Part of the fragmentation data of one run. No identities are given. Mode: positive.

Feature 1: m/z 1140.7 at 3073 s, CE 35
-----
1082.5 | 100
1081.5 | 68
1122.5 | 38
1121.5 | 25
1083.6 | 5
1011.5 | 4
1054.6 | 4
1112.6 | 3
1053.5 | 3
1010.5 | 3
1123.6 | 2
1111.5 | 2
-----

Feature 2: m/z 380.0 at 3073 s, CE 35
-----
311.9 | 100
311.0 | 30
310.0 | 9
-----

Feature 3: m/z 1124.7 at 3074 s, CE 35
-----
1066.6 | 100
1065.6 | 46
1106.6 | 28
1105.6 | 9
995.5 | 8
1038.6 | 7
1067.6 | 6
994.5 | 5
864.4 | 4
1096.6 | 3
1037.6 | 3
1107.6 | 2
949.6 | 2
1095.7 | 2
863.5 | 2
-----

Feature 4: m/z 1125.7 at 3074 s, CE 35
-----
1066.6 | 100
1067.5 | 82
1106.6 | 24
1107.6 | 21
995.6 | 9
1065.7 | 8
996.6 | 6
1039.6 | 5
1038.6 | 5
864.5 | 4
1096.5 | 3
1068.5 | 3
865.5 | 3
1097.7 | 2
-----

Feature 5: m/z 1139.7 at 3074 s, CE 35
-----
1081.5 | 100
1121.5 | 40
1082.5 | 7
1053.5 | 5
1010.5 | 5
1122.5 | 3
1111.5 | 3
-----

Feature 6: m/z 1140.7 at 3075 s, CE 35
-----
1082.5 | 100
1081.5 | 68
1122.5 | 45
1121.5 | 22
1011.5 | 7
1083.5 | 5
1054.6 | 5
1010.5 | 4
1053.6 | 3
1112.6 | 3
1123.5 | 2
-----

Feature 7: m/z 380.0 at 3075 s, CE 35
-----
312.0 | 100
311.1 | 36
310.1 | 12
-----

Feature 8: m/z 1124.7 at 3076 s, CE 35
-----
1066.5 | 100
1106.4 | 30
1065.7 | 22
995.6 | 8
1067.6 | 7
1038.6 | 5
1096.5 | 4
864.4 | 3
994.5 | 2
949.5 | 2
-----

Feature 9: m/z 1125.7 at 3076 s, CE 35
-----
1067.5 | 100
1107.5 | 32
1066.6 | 23
996.5 | 9
1039.5 | 5
1068.7 | 5
1097.6 | 3
995.5 | 3
865.5 | 3
1065.6 | 2
-----

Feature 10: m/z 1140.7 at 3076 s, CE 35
-----
1082.5 | 100
1122.6 | 38
1081.5 | 17
1121.8 | 7
1083.6 | 7
1011.5 | 6
1054.6 | 4
1123.6 | 4
1112.5 | 3
-----

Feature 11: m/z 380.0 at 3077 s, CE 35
-----
312.0 | 100
311.0 | 24
310.2 | 10
-----

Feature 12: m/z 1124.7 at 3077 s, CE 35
-----
1066.6 | 100
1065.8 | 38
1106.6 | 28
995.6 | 8
1105.8 | 8
1067.6 | 7
1038.5 | 7
864.5 | 4
1096.6 | 3
994.6 | 3
1062.6 | 3
949.5 | 2
863.5 | 2
-----

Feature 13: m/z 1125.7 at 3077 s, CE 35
-----
1067.5 | 100
1066.5 | 55
1107.5 | 29
1106.6 | 11
996.6 | 8
1039.6 | 5
1068.5 | 4
995.6 | 4
1038.4 | 3
1097.6 | 3
865.4 | 3
864.4 | 3
-----

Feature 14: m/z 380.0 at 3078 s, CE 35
-----
311.9 | 100
311.0 | 30
310.0 | 9
-----

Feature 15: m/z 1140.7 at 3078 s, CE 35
-----
1082.5 | 100
1081.6 | 63
1122.6 | 44
1121.6 | 25
1083.6 | 7
1054.6 | 5
1010.5 | 4
1011.5 | 4
1053.6 | 3
1123.6 | 2
1112.6 | 2
-----

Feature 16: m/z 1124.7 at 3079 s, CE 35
-----
1066.6 | 100
1065.5 | 78
1106.6 | 27
1105.5 | 19
995.6 | 8
994.5 | 8
1038.6 | 6
1067.6 | 5
1037.6 | 4
863.5 | 4
864.5 | 4
1095.6 | 3
1096.6 | 3
949.6 | 2
-----

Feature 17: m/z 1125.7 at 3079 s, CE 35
-----
1066.6 | 100
1067.6 | 87
1106.5 | 28
1107.5 | 24
1065.8 | 12
995.6 | 8
996.5 | 7
1039.7 | 6
864.5 | 4
1038.6 | 4
1096.6 | 3
1097.5 | 3
1068.6 | 3
899.6 | 2
949.7 | 2
865.5 | 2
-----

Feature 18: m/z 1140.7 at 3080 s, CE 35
-----
1082.5 | 100
1081.6 | 44
1122.6 | 41
1121.7 | 17
1083.5 | 8
1011.4 | 5
1054.5 | 4
1112.5 | 3
1123.6 | 3
915.5 | 2
1053.4 | 2
-----

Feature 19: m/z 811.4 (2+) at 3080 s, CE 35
-----
737.0 | 100
680.5 | 85
736.3 | 83
679.8 | 50
666.1 | 38
1164.5 | 32
1165.5 | 26
788.1 | 24
723.0 | 20
1222.5 | 15
1065.4 | 14
1221.5 | 13
793.1 | 11
727.6 | 10
794.0 | 9
722.4 | 9
1066.4 | 8
667.0 | 7
-----

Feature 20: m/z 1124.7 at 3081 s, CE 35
-----
1066.6 | 100
1065.5 | 78
1106.6 | 27
1105.6 | 20
995.5 | 8
994.5 | 7
1038.6 | 6
1067.7 | 6
1037.6 | 5
864.5 | 4
1096.5 | 4
1095.5 | 3
949.5 | 3
863.5 | 3
1062.5 | 3
948.6 | 2
899.5 | 2
-----

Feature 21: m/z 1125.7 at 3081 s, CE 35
-----
1067.6 | 100
1066.7 | 46
1107.6 | 27
1106.9 | 10
996.5 | 8
1039.6 | 6
1068.6 | 5
995.4 | 5
1065.7 | 5
1097.6 | 4
865.4 | 3
1038.7 | 3
950.6 | 2
864.5 | 2
-----

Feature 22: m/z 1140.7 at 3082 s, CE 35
-----
1082.5 | 100
1081.6 | 65
1122.5 | 41
1121.5 | 21
1011.5 | 6
1083.5 | 4
1054.6 | 4
1010.5 | 3
1053.5 | 3
1112.6 | 2
-----

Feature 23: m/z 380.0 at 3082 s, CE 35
-----
312.0 | 100
311.2 | 29
310.1 | 8
-----

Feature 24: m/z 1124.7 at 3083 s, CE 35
-----
1066.6 | 100
1065.5 | 59
1106.5 | 26
1105.5 | 14
995.5 | 9
1038.6 | 7
994.5 | 6
1067.6 | 6
864.5 | 3
1096.5 | 3
1037.6 | 3
863.5 | 3
1095.5 | 3
-----

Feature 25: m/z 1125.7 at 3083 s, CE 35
-----
1067.6 | 100
1066.6 | 39
1107.6 | 29
1106.7 | 8
996.5 | 7
1039.6 | 5
1068.5 | 5
995.7 | 4
1097.6 | 4
865.4 | 4
1038.8 | 3
1065.6 | 3
950.6 | 2
-----

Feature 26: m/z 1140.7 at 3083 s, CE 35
-----
1082.5 | 100
1122.6 | 34
1081.5 | 26
1121.7 | 13
1083.5 | 6
1054.6 | 5
1011.5 | 4
1112.6 | 3
1123.6 | 3
-----

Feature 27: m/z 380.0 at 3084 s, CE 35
-----
311.9 | 100
311.0 | 29
310.0 | 8
-----

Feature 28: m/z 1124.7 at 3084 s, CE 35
-----
1066.6 | 100
1065.6 | 43
1106.6 | 27
995.5 | 10
1105.7 | 9
1038.5 | 6
1067.7 | 5
994.5 | 5
864.5 | 4
1096.6 | 3
1062.6 | 2
899.5 | 2
-----

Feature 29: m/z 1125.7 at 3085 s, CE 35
-----
1067.5 | 100
1066.5 | 81
1107.6 | 29
1106.6 | 17
996.6 | 8
995.7 | 6
1039.6 | 6
1068.6 | 5
1038.6 | 4
1097.6 | 4
864.5 | 3
865.4 | 3
995.0 | 3
1096.5 | 2
-----

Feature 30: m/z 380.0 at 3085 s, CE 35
-----
312.0 | 100
311.0 | 30
310.0 | 9
-----

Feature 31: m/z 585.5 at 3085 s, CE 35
-----
567.4 | 100
493.5 | 57
511.3 | 28
475.3 | 24
515.4 | 10
487.4 | 10
395.4 | 9
461.3 | 9
501.4 | 9
213.1 | 8
433.3 | 7
369.3 | 7
529.4 | 7
549.4 | 7
313.3 | 6
409.4 | 6
381.4 | 6
225.3 | 6
-----

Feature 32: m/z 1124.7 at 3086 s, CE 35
-----
1066.6 | 100
1065.5 | 94
1106.6 | 26
1105.6 | 22
995.6 | 9
994.5 | 8
1038.6 | 6
1037.6 | 5
1095.6 | 4
863.5 | 4
864.5 | 4
1067.6 | 4
1096.6 | 3
948.6 | 2
949.6 | 2
-----

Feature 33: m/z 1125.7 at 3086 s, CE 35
-----
1067.6 | 100
1066.8 | 56
1107.6 | 30
1106.6 | 8
996.5 | 8
1039.6 | 8
1068.6 | 6
995.6 | 5
1065.9 | 4
1097.6 | 3
865.4 | 3
1038.5 | 3
950.6 | 2
864.5 | 2
1063.6 | 2
1108.7 | 2
-----

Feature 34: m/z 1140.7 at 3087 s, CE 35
-----
1082.5 | 100
1081.5 | 57
1122.5 | 44
1121.5 | 19
1011.5 | 5
1083.5 | 4
1054.5 | 4
1010.5 | 3
1112.6 | 3
1053.5 | 3
-----

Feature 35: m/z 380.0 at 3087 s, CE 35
-----
312.0 | 100
311.0 | 28
310.0 | 9
-----

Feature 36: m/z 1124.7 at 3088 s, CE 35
-----
1066.5 | 100
1065.6 | 91
1106.6 | 28
1105.6 | 21
995.6 | 9
994.5 | 9
1037.7 | 6
1038.6 | 6
1067.5 | 4
864.5 | 4
863.6 | 4
1096.6 | 3
1095.6 | 3
949.6 | 2
1062.8 | 2
948.5 | 2
-----

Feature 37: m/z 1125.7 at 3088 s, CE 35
-----
1066.5 | 100
1067.6 | 77
1106.6 | 22
1107.6 | 20
995.6 | 8
996.6 | 7
1038.6 | 5
1039.6 | 5
864.4 | 4
1096.6 | 3
1068.6 | 3
1097.6 | 3
865.5 | 2
-----

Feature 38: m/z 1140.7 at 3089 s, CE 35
-----
1082.5 | 100
1081.5 | 53
1122.6 | 37
1121.6 | 21
1083.5 | 5
1011.5 | 5
1054.5 | 4
1053.6 | 3
1112.6 | 3
915.4 | 2
1010.5 | 2
1123.6 | 2
-----

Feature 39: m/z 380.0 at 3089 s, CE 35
-----
312.0 | 100
311.2 | 40
310.1 | 10
-----

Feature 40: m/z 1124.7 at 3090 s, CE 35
-----
1066.6 | 100
1065.6 | 84
1106.6 | 27
1105.5 | 18
995.6 | 8
994.5 | 7
1067.6 | 6
1038.6 | 6
1037.6 | 5
863.5 | 4
1096.6 | 4
864.6 | 3
949.5 | 3
898.5 | 2
1095.5 | 2
948.6 | 2
1062.7 | 2
-----

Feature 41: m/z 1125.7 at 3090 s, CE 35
-----
1067.6 | 100
1066.6 | 35
1107.6 | 27
996.5 | 8
1106.5 | 7
1039.6 | 6
1068.7 | 5
1097.6 | 4
865.5 | 3
995.6 | 3
864.5 | 2
1038.7 | 2
-----

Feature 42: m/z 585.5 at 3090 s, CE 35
-----
567.4 | 100
493.5 | 67
475.4 | 32
511.5 | 28
501.4 | 12
529.4 | 10
489.3 | 9
395.3 | 9
443.4 | 8
473.6 | 8
566.8 | 8
515.4 | 7
381.4 | 7
487.4 | 7
185.2 | 7
391.4 | 7
337.3 | 6
447.3 | 6
-----

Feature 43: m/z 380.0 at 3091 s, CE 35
-----
312.0 | 100
311.0 | 27
310.0 | 8
-----

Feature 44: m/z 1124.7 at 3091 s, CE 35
-----
1066.6 | 100
1065.5 | 63
1106.5 | 27
1105.5 | 13
995.6 | 7
1038.6 | 6
994.6 | 6
1067.6 | 4
1037.5 | 3
1096.5 | 3
864.6 | 3
863.5 | 3
1095.5 | 3
949.6 | 2
899.5 | 2
-----

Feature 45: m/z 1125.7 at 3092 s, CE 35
-----
1067.6 | 100
1107.6 | 28
1066.4 | 26
996.6 | 8
1068.6 | 5
1039.7 | 5
1106.5 | 4
995.7 | 4
1097.6 | 3
865.6 | 3
950.6 | 2
864.6 | 2
-----

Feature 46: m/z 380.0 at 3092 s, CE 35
-----
312.0 | 100
311.2 | 47
310.1 | 11
-----

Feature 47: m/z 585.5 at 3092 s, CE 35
-----
567.4 | 100
493.4 | 67
475.5 | 25
511.3 | 21
529.4 | 11
487.3 | 9
501.4 | 9
461.2 | 8
515.4 | 8
489.3 | 8
549.4 | 7
395.5 | 7
231.3 | 7
225.2 | 7
327.3 | 6
367.4 | 6
381.5 | 6
409.4 | 6
-----

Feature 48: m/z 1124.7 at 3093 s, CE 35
-----
1066.5 | 100
1065.5 | 31
1106.6 | 28
1067.5 | 9
995.5 | 8
1105.6 | 7
1038.5 | 6
864.4 | 3
1096.6 | 3
994.6 | 3
949.6 | 2
899.5 | 2
1037.5 | 2
863.4 | 2
-----

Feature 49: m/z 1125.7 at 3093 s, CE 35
-----
1067.6 | 100
1066.7 | 26
1107.6 | 24
996.6 | 7
1106.9 | 6
1068.5 | 6
1039.6 | 5
1097.7 | 3
1065.8 | 3
995.6 | 3
865.5 | 2
950.5 | 2
1063.5 | 2
-----

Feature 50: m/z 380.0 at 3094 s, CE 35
-----
312.0 | 100
311.1 | 44
310.1 | 11
-----

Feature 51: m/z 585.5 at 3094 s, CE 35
-----
567.5 | 100
493.4 | 62
475.3 | 31
511.4 | 25
461.3 | 10
487.3 | 10
501.5 | 10
473.3 | 10
529.4 | 9
335.3 | 9
395.4 | 8
213.2 | 8
549.4 | 8
515.4 | 8
337.2 | 8
297.3 | 7
309.3 | 7
381.3 | 7
-----

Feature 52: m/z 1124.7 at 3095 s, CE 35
-----
1066.6 | 100
1065.6 | 60
1106.6 | 28
1105.6 | 14
995.6 | 9
1067.6 | 7
994.6 | 7
1038.6 | 6
1037.6 | 3
1096.6 | 3
864.5 | 3
863.4 | 2
949.7 | 2
1062.8 | 2
-----

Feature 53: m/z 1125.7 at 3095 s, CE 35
-----
1066.6 | 100
1067.6 | 72
1106.6 | 28
1107.6 | 20
1066.0 | 18
995.6 | 9
1038.5 | 7
996.6 | 5
1039.7 | 4
864.5 | 4
1096.6 | 4
1068.7 | 2
899.5 | 2
949.6 | 2
865.5 | 2
1097.6 | 2
994.7 | 2
-----

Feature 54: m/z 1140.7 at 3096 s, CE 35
-----
1082.5 | 100
1081.5 | 80
1122.5 | 45
1121.5 | 26
1010.5 | 5
1054.5 | 5
1083.5 | 4
1011.5 | 4
1053.6 | 4
1123.6 | 2
1112.5 | 2
1111.6 | 2
-----

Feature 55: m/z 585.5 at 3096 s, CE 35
-----
567.4 | 100
493.4 | 65
511.5 | 29
475.3 | 28
529.3 | 10
487.4 | 10
395.3 | 9
381.4 | 9
515.4 | 9
341.3 | 8
377.3 | 8
501.5 | 8
461.3 | 7
253.3 | 7
241.3 | 7
327.4 | 7
409.3 | 7
429.4 | 7
-----

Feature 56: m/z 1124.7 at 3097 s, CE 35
-----
1066.5 | 100
1065.5 | 68
1106.6 | 27
1105.6 | 15
995.6 | 8
994.5 | 7
1038.6 | 6
1067.6 | 4
1037.5 | 4
864.4 | 3
1096.6 | 3
863.5 | 3
949.6 | 2
1095.5 | 2
-----

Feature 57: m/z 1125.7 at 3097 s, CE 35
-----
1067.6 | 100
1107.6 | 28
1066.8 | 25
996.5 | 8
1066.0 | 8
1068.7 | 7
1039.5 | 6
1106.6 | 5
1097.5 | 4
865.5 | 3
995.5 | 3
-----

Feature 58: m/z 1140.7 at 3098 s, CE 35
-----
1082.5 | 100
1081.5 | 84
1122.5 | 39
1121.5 | 31
1011.5 | 5
1054.5 | 5
1010.4 | 5
1083.6 | 4
1053.6 | 4
1112.5 | 3
1123.7 | 2
-----

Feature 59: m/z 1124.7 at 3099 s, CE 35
-----
1066.6 | 100
1065.7 | 37
1106.6 | 29
995.5 | 9
1067.6 | 7
1038.5 | 6
1105.5 | 6
864.4 | 4
1096.6 | 3
1107.5 | 3
949.6 | 3
994.7 | 2
-----

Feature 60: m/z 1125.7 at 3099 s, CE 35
-----
1067.6 | 100
1066.7 | 69
1107.6 | 29
1106.6 | 15
1065.9 | 10
996.6 | 8
1039.6 | 6
995.6 | 5
1068.6 | 5
1038.5 | 5
1097.6 | 3
864.4 | 3
865.5 | 3
1096.6 | 2
950.7 | 2
949.6 | 2
-----

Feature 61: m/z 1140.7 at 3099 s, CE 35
-----
1082.5 | 100
1081.5 | 50
1122.5 | 40
1121.6 | 15
1011.5 | 5
1083.5 | 4
1054.5 | 4
1010.5 | 3
1112.6 | 3
1053.6 | 2
-----

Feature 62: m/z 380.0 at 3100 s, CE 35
-----
311.9 | 100
311.2 | 33
310.1 | 10
-----

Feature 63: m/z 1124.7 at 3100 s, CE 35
-----
1066.6 | 100
1065.5 | 55
1106.5 | 28
1105.5 | 12
995.5 | 9
1067.5 | 7
1038.6 | 6
994.5 | 4
1096.6 | 4
864.4 | 3
1037.5 | 3
863.4 | 3
949.6 | 2
899.5 | 2
1062.7 | 2
-----

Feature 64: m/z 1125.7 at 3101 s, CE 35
-----
1067.6 | 100
1066.8 | 61
1107.6 | 34
1066.0 | 14
1106.6 | 12
996.5 | 9
1039.6 | 6
995.6 | 6
1068.6 | 5
1097.6 | 4
1038.8 | 4
864.5 | 4
865.5 | 3
950.6 | 3
1096.6 | 2
-----

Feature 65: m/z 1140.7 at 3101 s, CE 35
-----
1082.5 | 100
1081.5 | 72
1122.5 | 40
1121.5 | 25
1011.5 | 5
1054.5 | 5
1010.5 | 4
1083.6 | 4
1053.5 | 3
1112.6 | 2
1123.5 | 2
-----

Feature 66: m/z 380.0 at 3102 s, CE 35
-----
311.9 | 100
311.1 | 32
309.9 | 7
-----

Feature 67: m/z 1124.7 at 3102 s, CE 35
-----
1066.6 | 100
1065.5 | 60
1106.6 | 29
1105.5 | 13
995.5 | 8
1038.6 | 6
994.5 | 6
1067.5 | 6
1096.6 | 4
863.3 | 4
1037.6 | 4
864.5 | 3
949.6 | 2
-----

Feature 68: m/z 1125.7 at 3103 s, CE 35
-----
1067.6 | 100
1066.5 | 69
1107.6 | 31
1106.5 | 14
996.5 | 8
1039.6 | 6
995.5 | 5
1068.6 | 5
1038.6 | 4
865.3 | 4
864.5 | 4
1097.6 | 4
950.7 | 2
1108.5 | 2
-----

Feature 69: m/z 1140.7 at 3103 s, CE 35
-----
1082.5 | 100
1081.5 | 59
1122.5 | 44
1121.6 | 19
1083.5 | 5
1054.6 | 5
1011.5 | 5
1010.4 | 3
1112.6 | 3
1053.5 | 3
1123.6 | 3
-----

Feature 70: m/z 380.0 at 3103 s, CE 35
-----
312.0 | 100
311.1 | 34
310.0 | 8
-----

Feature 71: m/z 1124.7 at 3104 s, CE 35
-----
1066.5 | 100
1065.5 | 44
1106.6 | 27
995.5 | 10
1105.6 | 10
1038.5 | 6
1067.7 | 6
994.5 | 4
1096.6 | 4
864.5 | 3
1037.5 | 2
863.3 | 2
949.6 | 2
-----

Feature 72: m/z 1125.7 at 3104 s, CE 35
-----
1067.6 | 100
1066.7 | 32
1107.6 | 26
996.5 | 8
1106.7 | 6
1039.6 | 6
1068.6 | 6
1097.6 | 4
995.8 | 4
1065.7 | 3
865.4 | 3
950.6 | 2
1063.5 | 2
864.5 | 2
-----

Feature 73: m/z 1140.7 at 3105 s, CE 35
-----
1082.5 | 100
1081.5 | 72
1122.5 | 40
1121.5 | 27
1054.5 | 6
1083.5 | 6
1011.5 | 6
1053.5 | 3
1112.6 | 3
1010.6 | 2
1123.6 | 2
1111.6 | 2
-----

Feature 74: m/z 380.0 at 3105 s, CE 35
-----
311.9 | 100
311.0 | 25
310.0 | 8
-----

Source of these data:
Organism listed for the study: Spinacia oleracea
Instrument: LTQ-FT (Thermo Fisher Scientific)
This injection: treatment: UV cut film; organism: Spinacia oleracea; tissue: leaf; cultivar: Wasesaradaakari
Repository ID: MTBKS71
